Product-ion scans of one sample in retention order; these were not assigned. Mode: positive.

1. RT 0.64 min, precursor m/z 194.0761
large at m/z 106.0571, 107.0733, 110.0576, 117.0615, 120.0766, 122.0541, 131.0694, 133.0472, 136.0676, 148.0784.
medium at m/z 105.0718, 111.0593, 122.0822, 147.0523, 160.0821, 163.0529.

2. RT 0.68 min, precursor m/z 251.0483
large at m/z 98.0014, 100.1253, 100.1316, 104.9742, 104.9807, 114.9478, 130.0679, 131.0766, 150.9439, 150.9517, 150.9595, 151.0297, 151.0375, 151.0453, 173.1470, 188.0457, 188.0544, 215.1550.

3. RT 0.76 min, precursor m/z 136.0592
large at m/z 132.1404, 132.1477.

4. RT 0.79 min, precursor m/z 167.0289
large at m/z 103.0505, 104.0522, 120.0766, 123.0384.

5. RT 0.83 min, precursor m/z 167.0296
large at m/z 103.0569, 115.0500, 117.0683, 120.0557, 132.9520.
medium at m/z 155.8996.

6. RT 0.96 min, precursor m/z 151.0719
large at m/z 107.0536, 108.9942, 110.0310, 121.0109, 135.0398.

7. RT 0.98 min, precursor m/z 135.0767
large at m/z 107.0404, 107.0470, 107.0536, 125.0969.

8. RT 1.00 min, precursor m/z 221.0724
large at m/z 95.0068, 95.0130, 105.0588, 105.0653, 105.0718, 110.0576, 110.0643, 115.0432, 115.0500, 115.0568, 119.0765, 119.0834, 121.0179, 121.0249, 122.0260, 122.0331, 145.0568, 145.0644.

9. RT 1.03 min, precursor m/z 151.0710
large at m/z 107.0404, 110.0310, 121.0249.
medium at m/z 125.1111.

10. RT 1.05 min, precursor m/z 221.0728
large at m/z 100.0808, 105.0653, 105.0718, 105.0783, 105.0848, 107.0864, 112.0386, 119.0696, 119.0765, 122.0260, 122.0331, 122.0401, 130.0534, 130.0607, 130.0679, 139.0695, 152.0696, 152.0774.

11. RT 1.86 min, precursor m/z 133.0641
large at m/z 131.7683, 131.7756.

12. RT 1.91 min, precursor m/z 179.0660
large at m/z 95.0811, 95.0873, 103.0505, 105.0718, 107.0470, 109.0273, 109.0605, 121.0388, 121.0598, 123.0102, 123.0736, 132.0528, 139.0695, 163.0285, 164.0437.
medium at m/z 105.0392, 133.0618, 134.0747.

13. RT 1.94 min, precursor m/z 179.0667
large at m/z 103.0505, 105.0653, 107.0404.
medium at m/z 115.0568, 119.0557, 120.0557, 121.0319, 121.0738, 123.0313, 133.0618, 164.0437.

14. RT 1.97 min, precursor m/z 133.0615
large at m/z 125.1537.

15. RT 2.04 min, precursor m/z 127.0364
large at m/z 125.1111.

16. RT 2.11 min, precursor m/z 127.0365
large at m/z 109.7713, 109.7780, 109.7846.
medium at m/z 125.1537.

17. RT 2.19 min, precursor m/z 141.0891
large at m/z 96.0061, 96.0123, 96.0185.
medium at m/z 96.0247.

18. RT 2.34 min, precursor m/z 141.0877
large at m/z 125.0969.

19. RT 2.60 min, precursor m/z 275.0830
large at m/z 95.0378, 95.0440, 110.0643, 110.0709, 124.0903, 126.0862, 131.0039, 133.0618, 148.9607, 149.0073, 149.0150, 149.0228, 151.0375, 151.0453, 155.1235, 173.0885, 173.0968, 199.0717.

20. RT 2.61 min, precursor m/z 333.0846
large at m/z 107.0799, 123.1159, 126.0292.
medium at m/z 95.0811, 97.0231, 97.0293, 107.0470, 110.0709, 113.0222, 113.0897, 124.1115, 139.0845, 141.0915, 142.9837, 144.0870, 151.1078, 185.0876, 213.0177.

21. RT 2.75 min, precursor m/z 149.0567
large at m/z 110.0243, 110.0310, 115.0500, 115.0568, 115.0636.

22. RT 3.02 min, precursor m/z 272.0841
large at m/z 157.0593, 158.0635, 159.0392, 159.0792, 181.0574, 185.0530, 186.0566, 187.0628, 199.0717.
medium at m/z 103.0505, 109.0605, 129.0631, 131.0475, 132.1039, 141.0688, 147.0446, 153.0580, 230.0677.

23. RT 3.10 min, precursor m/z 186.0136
large at m/z 98.9594, 98.9657, 102.0344, 107.0798, 109.0605, 119.0904, 121.1017, 123.0947, 128.9404, 130.0317.
medium at m/z 95.0625, 95.0687, 102.1178, 106.0833, 110.0043.

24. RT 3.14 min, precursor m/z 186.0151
large at m/z 96.9793, 96.9855, 102.0536, 102.1050, 109.0539, 115.0432, 116.0809, 121.0947, 130.0462, 134.0968, 141.0613, 161.0478, 168.0620.

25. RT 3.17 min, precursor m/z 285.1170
large at m/z 95.0749, 95.0811, 95.0873, 97.9637, 109.1069, 111.0727, 111.0794, 135.0693, 135.0767, 135.0841, 135.0915, 171.0640, 171.0723, 175.1080, 175.1164, 197.0606, 215.0339, 215.0432.

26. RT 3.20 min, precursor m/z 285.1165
large at m/z 95.0749, 95.0811, 95.0873, 97.9888, 110.1043, 118.0668, 121.1017, 135.0693, 135.0767, 135.0841, 171.0557, 171.0640, 175.0996, 180.1016, 185.1221, 185.1308, 224.0769, 268.0674.

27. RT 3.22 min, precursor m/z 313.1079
large at m/z 102.1178, 102.1242, 102.1306, 116.9584, 132.0382, 172.0623, 197.0784, 206.0495, 213.8992.
medium at m/z 113.9626, 125.0685, 155.0760, 156.0582, 162.1054, 198.0872, 206.0586, 213.9085, 232.9376.

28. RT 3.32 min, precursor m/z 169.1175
large at m/z 95.0130, 95.0378, 95.0440, 95.0502, 95.0563, 96.0808, 96.0870, 103.0505, 107.0470, 107.0864, 108.0547, 109.0605, 109.0937, 119.0488.
medium at m/z 95.0811, 97.0606, 121.0598.

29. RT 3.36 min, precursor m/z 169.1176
large at m/z 95.0502, 95.0563, 96.0870, 97.0669, 97.0731, 100.0681, 100.0744, 105.0588, 105.0653, 105.0718, 105.0783, 109.0937, 111.0392, 111.0459, 121.0598, 122.0541, 122.0962, 122.1032.

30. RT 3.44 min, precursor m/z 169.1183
large at m/z 95.0440, 95.0502, 105.0653, 109.0671, 109.0937.
medium at m/z 95.0378, 95.0563, 95.0811, 95.0873, 97.0731, 103.0569, 106.0702, 107.0339, 107.0798, 108.0547, 113.0357, 121.0738, 123.0665.

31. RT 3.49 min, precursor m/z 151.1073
large at m/z 95.0378, 95.0440, 95.0502, 95.0563, 103.0505, 105.0653, 106.0702, 107.0864, 109.1003, 117.0615.
medium at m/z 95.0254, 95.0316, 96.0434, 96.0496.

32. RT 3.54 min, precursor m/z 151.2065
large at m/z 105.0588, 105.0653, 107.0404, 107.0470, 107.0536, 112.0319, 112.0386, 112.0453.

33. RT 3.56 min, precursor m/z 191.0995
large at m/z 95.0440, 95.0501, 95.0749, 95.0811, 95.0873, 102.0280, 103.0440, 110.0976, 115.0568, 118.9587, 119.0072, 135.0767, 147.0215, 169.0680, 179.0802.

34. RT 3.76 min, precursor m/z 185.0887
large at m/z 95.0378, 95.0440, 95.0501, 105.0653, 107.0798, 109.1003, 155.0364.
medium at m/z 95.0563, 95.0625, 95.0687, 95.0749, 95.0811, 98.9783, 102.1242, 121.0878, 127.0436, 145.0568, 152.0539.

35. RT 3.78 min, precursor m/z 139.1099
large at m/z 125.0969.

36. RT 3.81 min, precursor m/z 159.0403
large at m/z 98.0894, 98.0957, 98.1020, 98.9846, 98.9910, 98.9973, 99.0226, 117.0615, 117.0683, 117.0752.
medium at m/z 99.0289, 117.0821.

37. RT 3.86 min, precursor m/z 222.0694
large at m/z 104.0457, 105.0327, 106.0702, 118.0392, 121.0249, 132.0382, 133.0472, 145.0644, 146.0605, 147.0215, 147.1139, 165.0458.
medium at m/z 96.0496, 109.1003, 131.0475, 147.0600, 211.2140.

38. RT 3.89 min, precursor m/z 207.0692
large at m/z 104.0457, 105.0327, 120.0417, 121.0319.
medium at m/z 95.0501, 95.0563, 102.0472, 106.0375, 129.0703, 130.0317, 132.0527, 133.0325, 135.0398, 147.0215, 153.0422, 157.0195, 158.0635, 160.0258.

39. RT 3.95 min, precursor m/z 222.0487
large at m/z 95.0749, 95.0811, 95.0873, 103.0440, 105.0327, 121.0249, 131.0548, 162.0488.
medium at m/z 105.0653, 118.0323, 122.0190, 130.0389, 132.0455, 133.0618, 141.0688, 174.0004, 190.0453, 201.0569.

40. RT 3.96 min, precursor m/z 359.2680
large at m/z 95.0873, 96.9918, 97.0231, 97.0293, 109.0605, 109.0737, 109.0804, 126.0505, 131.0694, 149.0925, 185.0789, 185.0876, 193.0779, 193.0867, 193.0955, 193.1044, 195.0863, 195.0952.

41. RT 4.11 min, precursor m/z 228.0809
large at m/z 109.0936, 123.1159.
medium at m/z 95.0749, 95.0811, 97.9637, 99.0352, 99.0415, 105.0718, 107.0798, 109.0671, 110.0976, 111.0660, 118.0599, 125.0969, 133.0911, 145.0338.

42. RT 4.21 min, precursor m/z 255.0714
large at m/z 105.0718, 133.0252, 187.0367, 227.0815.
medium at m/z 95.0811, 98.9657, 103.0376, 105.0327, 107.0601, 130.0679, 132.0309, 142.0284, 145.0338, 150.0246, 150.9673, 152.0382, 153.0737, 165.0702.

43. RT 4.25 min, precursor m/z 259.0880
large at m/z 95.0749, 95.0811, 95.0873, 100.9339, 100.9595, 119.0973, 130.9966, 133.1058, 133.1131, 151.0219, 151.0297, 151.0375, 153.0815, 170.0935, 170.1018, 188.0630, 198.0603, 198.0693.

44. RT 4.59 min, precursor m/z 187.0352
large at m/z 103.0505, 105.0327, 105.0653, 107.0798, 109.1003, 115.0772, 117.0683, 131.0475, 133.0325, 133.1277, 142.0814, 143.0824, 155.0443.

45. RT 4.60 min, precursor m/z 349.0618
large at m/z 119.0418, 147.0369, 147.0754, 157.0991, 159.0712, 160.0419, 161.0559, 163.0366, 175.0240, 187.1062, 191.0272, 192.0379, 201.0749, 207.0626, 248.0740, 271.1645.
medium at m/z 183.1228, 187.0280.

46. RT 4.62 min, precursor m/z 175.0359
large at m/z 95.0254, 95.0316, 95.0378, 95.0440, 107.0141, 132.0673, 132.0746, 132.0819.
medium at m/z 107.0207, 125.0969.

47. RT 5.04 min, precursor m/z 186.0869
large at m/z 102.1114, 103.0440, 105.0653, 109.0870, 118.0668, 127.0006, 127.0507, 133.0252, 153.0736, 171.0723.

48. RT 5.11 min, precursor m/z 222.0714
large at m/z 103.0376, 105.0327, 105.0718, 109.1003, 113.0897, 117.0614, 119.0765, 123.1159, 131.0403, 132.0381, 148.9917, 162.0407, 184.9321.

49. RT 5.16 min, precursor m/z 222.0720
large at m/z 104.0522, 104.0587, 105.0653, 106.0636, 114.9478, 121.0249, 121.0318, 129.0197, 129.0270, 129.0342, 130.0679, 131.0403, 131.0475, 132.0309, 132.0381, 132.0454, 160.0258, 174.0088.

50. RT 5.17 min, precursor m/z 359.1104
large at m/z 96.0496, 96.0558, 103.1279, 107.0404, 107.0470, 107.0536, 107.0601, 133.0838, 155.0839, 155.0918, 161.0961, 161.1042, 221.0827, 221.0922, 229.0573, 229.0669, 241.0227, 241.0326.

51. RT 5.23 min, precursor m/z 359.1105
large at m/z 97.0543, 97.0606, 97.0668, 125.0685, 161.0800, 161.0881, 161.0961, 175.0996, 175.1080, 175.1164, 175.1248, 181.0916, 181.1001, 193.1043, 242.0295, 262.1011, 264.1718, 289.1809.

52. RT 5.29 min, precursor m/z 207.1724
large at m/z 97.0856, 97.0919, 97.0981, 97.1044, 97.1106, 121.0179.
medium at m/z 97.0794, 97.1169, 105.0327, 106.0048, 116.9653, 116.9721, 121.0109, 121.0249, 124.0407, 133.0252, 153.0736, 153.0815.

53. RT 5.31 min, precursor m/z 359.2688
large at m/z 105.0522, 105.0588, 105.0653, 107.0864, 119.0765, 119.0834, 131.0112, 131.0766, 131.0839, 135.0693, 140.0147, 159.1113, 159.1193, 195.0863, 195.0952, 221.1299, 287.0787, 287.0895.

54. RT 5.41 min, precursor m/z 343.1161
large at m/z 96.0683, 97.0418, 97.0481, 107.0798, 129.0703, 131.0475, 131.0839, 149.0925, 153.0736, 155.0839, 160.0419, 163.1015, 164.0356, 167.0754, 173.1219, 189.1184, 189.1446, 199.0627.

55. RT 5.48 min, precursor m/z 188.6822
large at m/z 105.0392, 105.0718, 106.0571, 115.0568, 119.0834, 129.0414, 145.0567.
medium at m/z 97.9574, 103.0440, 104.1364, 109.1069, 109.8978, 117.0614, 117.0752, 118.0392.

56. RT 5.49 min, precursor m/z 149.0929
large at m/z 125.0969, 133.0545, 133.0618.

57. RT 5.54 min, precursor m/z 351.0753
large at m/z 105.0718, 107.0864, 118.0668, 119.0765, 142.0814, 143.0748, 155.0839, 157.0991, 169.0927, 170.1018, 171.1138, 183.1228, 195.1040, 197.1230, 198.1319, 200.1484, 210.1354, 211.1401.

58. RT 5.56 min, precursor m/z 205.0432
large at m/z 97.0981, 97.9888, 105.0588, 105.0653, 105.0718, 119.0488, 120.0835, 120.0904, 123.1088, 123.1159, 129.0630, 129.0703, 158.0795, 158.0875, 163.0285, 163.0366, 194.0587, 194.0675.

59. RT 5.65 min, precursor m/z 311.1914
large at m/z 95.0811, 95.0873, 105.0653, 105.0718, 131.0766, 131.0839, 141.0537, 141.0612, 169.0845, 169.0927, 171.1055, 195.1040, 195.1129, 209.1239, 209.1331, 209.1423, 255.1052, 255.1154.

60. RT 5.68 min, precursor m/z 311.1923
large at m/z 95.0811, 95.0873, 95.0935, 107.0798, 119.0834, 131.0766, 135.0176, 135.0767, 156.0820, 157.0593, 157.0991, 169.0927, 179.0972, 182.1272, 208.1057, 209.1331, 225.1429, 251.1645.

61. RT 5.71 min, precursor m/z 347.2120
large at m/z 95.0811, 95.0873, 105.0653, 109.1003, 123.0736, 141.0839, 143.0824, 145.0950, 147.0831, 157.0991, 159.1112, 169.1010, 170.1018, 197.1319, 211.1401, 212.1380, 225.1619, 239.1628.

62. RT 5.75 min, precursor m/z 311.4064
large at m/z 95.0749, 95.0811, 105.0653, 133.0911, 143.0824, 145.0950, 157.0991, 158.1114, 159.0872, 159.1192, 169.1010, 170.1100, 171.1055, 183.1142, 195.1129, 197.1230, 209.1239, 211.1401.

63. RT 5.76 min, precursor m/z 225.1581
large at m/z 95.0563, 95.0625, 97.0356, 97.0418, 97.0481, 105.0653, 105.0718, 106.0702, 109.1003, 116.9653, 116.9721, 146.0144, 146.0221, 151.0219, 151.0297, 155.0839, 169.0927, 169.1010.

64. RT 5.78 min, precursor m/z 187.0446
large at m/z 102.1049, 103.1279, 109.1202, 116.9653, 130.0534, 153.0658.

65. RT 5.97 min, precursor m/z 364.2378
large at m/z 105.0653, 133.0618, 133.0984, 143.0824, 153.0736, 155.0839, 159.1112, 171.1055, 173.1386, 181.0830, 184.1211, 185.1307, 195.1040, 197.1230, 210.1262, 211.1124, 211.1401, 225.1619.

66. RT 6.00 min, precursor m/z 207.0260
large at m/z 105.0718, 107.0535, 119.0072, 123.0736, 131.9579, 135.0324, 141.0688, 151.0219, 175.0660, 179.0972, 190.9920.

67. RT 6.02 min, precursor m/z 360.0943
large at m/z 105.0653, 105.0718, 119.0973, 145.0873, 145.0950, 145.1026, 162.0487, 162.0568, 162.0649, 163.0447, 163.0528, 163.0609, 163.0690, 183.1056, 213.0825, 213.0918, 222.0564, 222.0659.

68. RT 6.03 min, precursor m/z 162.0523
large at m/z 98.0768, 98.0831, 103.0247, 103.0311, 103.0376, 155.8996.

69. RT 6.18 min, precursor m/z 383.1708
large at m/z 107.0930, 121.0598, 123.0454, 141.0688, 147.1062, 177.1561, 200.1573, 201.1289, 201.1379, 203.0882, 216.0875, 227.1006, 283.1431, 283.1538, 283.1645, 283.1751, 322.8880, 322.8994.

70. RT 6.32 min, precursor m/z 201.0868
large at m/z 95.0873, 96.0807, 96.0870, 97.0981, 105.0653, 115.0500, 116.0535, 117.0614, 121.1017, 123.0454, 125.0116, 128.0621, 131.0839, 140.8878, 141.0688, 142.0738, 143.0672, 148.1247.

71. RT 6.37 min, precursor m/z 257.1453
large at m/z 97.9637, 97.9699, 117.0683, 119.0418, 119.0834, 128.0621, 129.0630, 130.0679, 131.0766, 132.0819, 141.0612, 142.0738, 143.0748, 155.0760, 156.0899, 157.1229, 158.0954, 198.1765.

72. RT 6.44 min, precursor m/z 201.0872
large at m/z 97.9637, 103.0440, 108.0877, 115.0568, 116.0535, 128.0549, 129.0630, 130.0606, 131.0839, 141.0688, 144.0869, 154.0653, 172.1039.

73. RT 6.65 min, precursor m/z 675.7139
large at m/z 107.0535, 283.1217, 283.1324, 312.1262, 312.1374, 411.6610, 411.6867, 411.7641, 649.8506, 649.8829.
medium at m/z 145.0873, 145.0950, 195.1395, 213.1567, 239.1431, 251.1041, 361.0547, 649.9801.

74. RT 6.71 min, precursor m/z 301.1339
large at m/z 109.0671, 109.0737, 109.1069, 113.0492, 113.0559, 113.0627, 119.0695, 169.0514, 169.0597, 169.0679, 175.0239, 185.0616.
medium at m/z 109.1135, 113.0424, 157.0990, 175.0323, 185.0530, 185.0702.

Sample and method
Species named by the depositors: Fungi
Acquired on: micrOTOF
Preparation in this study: Crude extracts of fungal pure cultures analysed by UPLC-HR-ESI-MS/MS on a micrOTOF instrument.
Setting: root endosphere of plants, Europe
Material: crude extract of pure culture
Method: UPLC-HR-ESI-MS/MS micrOTOF
Study: Metabolomics-based chemotaxonomy of root endophytic fungi - UPLC-HR-ESI-MS/MS dataset
MassIVE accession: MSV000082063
